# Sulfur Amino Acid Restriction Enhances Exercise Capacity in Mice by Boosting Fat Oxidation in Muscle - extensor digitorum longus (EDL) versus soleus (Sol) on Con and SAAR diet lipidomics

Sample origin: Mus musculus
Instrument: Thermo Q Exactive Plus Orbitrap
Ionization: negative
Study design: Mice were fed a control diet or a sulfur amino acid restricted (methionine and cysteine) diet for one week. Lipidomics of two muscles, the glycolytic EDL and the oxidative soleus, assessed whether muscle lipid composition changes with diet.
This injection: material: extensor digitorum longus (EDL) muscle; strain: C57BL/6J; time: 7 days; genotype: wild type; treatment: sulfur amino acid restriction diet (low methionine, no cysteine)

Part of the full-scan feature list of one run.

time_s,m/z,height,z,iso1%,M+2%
516,321.244,2.0e6,1,24,-
517,409.333,2.0e6,1,27,-
523,353.307,3.1e6,1,24,2
524,319.228,1.1e7,1,22,3
524,271.171,8.6e6,1,19,2
524,213.186,3.5e6,1,15,-
526,383.317,1.3e6,1,22,-
527,269.213,7.7e6,1,17,1
527,377.234,1.9e6,1,25,-
534,504.266,1.8e6,1,38,7
543,271.228,2.3e6,1,17,-
543,685.397,1.8e6,1,47,13
543,315.197,1.3e6,1,23,-
544,582.378,1.3e7,1,32,6
554,480.310,1.5e6,1,29,5
555,213.186,2.8e6,1,16,-
557,297.186,1.4e7,1,21,2
561,381.338,1.1e7,1,27,3
562,411.348,2.2e6,1,29,-
567,317.212,1.4e6,1,23,-
567,367.189,1.2e6,1,26,-
568,285.186,4.7e6,1,21,-
568,255.176,2.2e6,1,22,-
568,451.379,1.8e6,1,33,-
569,655.422,6.3e6,1,41,11
569,691.399,3.5e6,1,51,38
569,718.417,2.4e6,1,47,13
569,955.630,1.5e6,1,73,21
569,607.377,1.3e6,1,49,-
569,237.165,1.1e6,1,18,-
569,299.042,1.1e6,-,-,-
571,599.411,5.1e6,1,44,10
571,384.179,1.9e6,1,20,-
571,421.227,1.9e6,-,-,-
572,299.202,4.5e8,1,22,2
572,311.202,2.6e7,1,23,-
572,621.393,1.8e7,1,41,10
572,381.205,1.4e7,1,24,3
572,241.217,4.6e6,1,18,-
572,633.393,2.5e6,1,50,-
572,357.161,2.4e6,1,23,31
572,395.190,1.6e6,1,24,14
572,943.583,1.5e6,1,60,21
575,395.353,2.9e6,1,28,-
575,425.364,1.5e6,1,36,-
576,487.328,1.1e6,1,34,-
578,635.408,6.6e6,1,46,11
578,613.427,2.5e6,1,40,-
581,313.218,3.3e8,1,23,2
581,649.424,1.3e7,1,48,13
581,627.442,6.2e6,1,51,12
581,371.176,1.6e6,1,25,31
581,409.205,1.4e6,1,27,-
581,398.195,1.2e6,1,26,-
582,395.220,1.1e7,1,24,4
582,643.495,1.3e6,1,43,16
585,297.244,1.4e7,1,20,2
585,541.426,1.3e6,1,39,-
585,313.389,1.2e6,-,-,-
586,227.202,5.5e7,1,14,1
586,309.205,1.3e6,1,18,-
592,637.424,4.3e6,1,46,12
593,325.217,2.4e6,1,28,2
593,615.443,1.2e6,1,52,20
597,603.442,1.6e6,1,48,11
599,625.424,2.7e6,1,43,10
600,301.217,1.5e8,1,22,2
600,742.632,1.7e7,1,46,13
600,739.657,1.7e7,1,49,13
600,715.613,1.5e7,1,47,34
600,299.259,3.6e6,1,18,-
600,839.619,2.3e6,1,61,40
600,981.860,2.1e6,1,71,25
603,383.220,5.5e6,1,24,3
603,301.054,1.2e6,1,20,-
606,759.626,6.5e7,1,51,14
606,762.601,4.9e7,1,48,13
606,735.582,4.2e7,1,47,37
606,859.588,6.2e6,1,62,24
606,745.610,1.6e6,1,48,15
607,253.217,5.4e6,1,18,-
611,372.291,1.1e6,1,24,-
617,453.395,1.5e6,1,34,-
618,241.218,2.2e7,1,16,1
618,423.385,8.4e6,1,29,4
625,327.233,6.9e6,1,24,3
628,279.233,1.3e7,1,19,2
632,242.176,1.7e6,1,14,-
634,381.229,1.5e7,1,26,5
634,441.250,1.1e7,1,31,5
634,417.206,4.3e6,1,25,35
634,437.400,1.3e6,1,30,-
638,685.470,4.4e6,1,53,18
638,395.244,1.8e6,1,26,4
638,449.255,1.7e6,1,27,5
641,790.632,1.3e6,1,52,18
641,787.658,1.2e6,1,56,18
642,267.233,1.3e6,-,-,-
644,303.233,1.2e8,1,22,2
644,283.264,7.2e6,1,21,2
